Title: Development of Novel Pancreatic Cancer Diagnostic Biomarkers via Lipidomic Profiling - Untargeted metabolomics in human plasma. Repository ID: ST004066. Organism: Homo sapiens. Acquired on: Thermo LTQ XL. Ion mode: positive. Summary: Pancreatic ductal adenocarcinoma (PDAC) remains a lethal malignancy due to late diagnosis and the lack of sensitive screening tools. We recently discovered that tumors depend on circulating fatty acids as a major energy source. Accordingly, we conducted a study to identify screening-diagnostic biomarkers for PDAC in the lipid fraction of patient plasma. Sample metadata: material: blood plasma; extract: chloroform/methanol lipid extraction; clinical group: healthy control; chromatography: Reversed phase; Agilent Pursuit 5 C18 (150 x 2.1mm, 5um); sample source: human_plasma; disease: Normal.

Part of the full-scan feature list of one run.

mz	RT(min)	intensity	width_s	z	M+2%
282.174	14.90	2.3e5	22	-	-
666.614	15.02	3.2e5	70	-	-
195.035	15.12	2.1e5	50	-	-
369.349	15.34	9.2e5	47	1	-
104.114	15.60	1.7e5	6	-	-
157.061	15.72	2.1e5	15	-	-
100.998	15.73	1.9e5	3	-	-
282.174	15.93	1.9e5	20	-	-
391.282	15.94	2.2e5	6	-	-
391.282	16.10	1.9e5	22	-	-
104.114	16.11	1.9e5	5	-	-
90.976	16.21	2.5e5	63	-	-
282.174	16.29	1.8e5	4	-	-
391.282	16.46	2.0e5	14	-	-
90.976	16.77	2.0e5	14	-	-
104.114	16.79	1.9e5	8	-	-
104.114	16.98	1.6e5	5	-	-
157.060	17.10	2.9e5	83	-	-
100.998	17.16	2.5e5	88	-	-
561.555	17.18	2.4e5	4	-	-
195.035	17.31	5.9e5	23	-	-
522.594	17.31	4.1e5	22	-	-
438.501	17.36	5.7e5	13	-	-
171.098	17.51	3.4e5	5	-	-
83.046	17.60	4.3e6	16	-	-
90.976	17.60	2.9e6	15	-	-
362.924	17.60	6.8e5	14	-	-
226.950	17.61	3.9e6	16	-	-
158.963	17.61	3.2e6	16	-	-
157.082	17.61	9.0e5	35	-	-
294.937	17.61	8.5e5	16	-	-
115.036	17.64	3.8e5	6	-	-
220.933	17.73	4.2e5	3	-	-
274.974	17.82	1.4e6	6	-	-
205.073	17.83	1.8e7	7	1	-
145.016	17.83	1.5e7	7	-	-
191.022	17.83	2.9e6	7	-	-
189.096	17.85	1.0e7	6	1	14
129.039	17.85	2.1e6	6	-	-
161.065	17.85	1.7e6	6	-	-
163.027	17.85	8.0e5	3	-	-
121.121	17.94	3.1e7	26	-	-
221.046	17.94	4.2e5	7	-	-
121.121	18.05	3.5e7	14	-	-
121.121	18.50	3.0e7	21	-	-
121.121	18.67	3.1e7	21	-	-
304.246	19.00	3.3e5	5	-	-
177.006	19.02	3.5e5	65	-	-
171.098	19.53	3.5e5	3	-	-
121.121	19.54	3.2e7	44	-	-
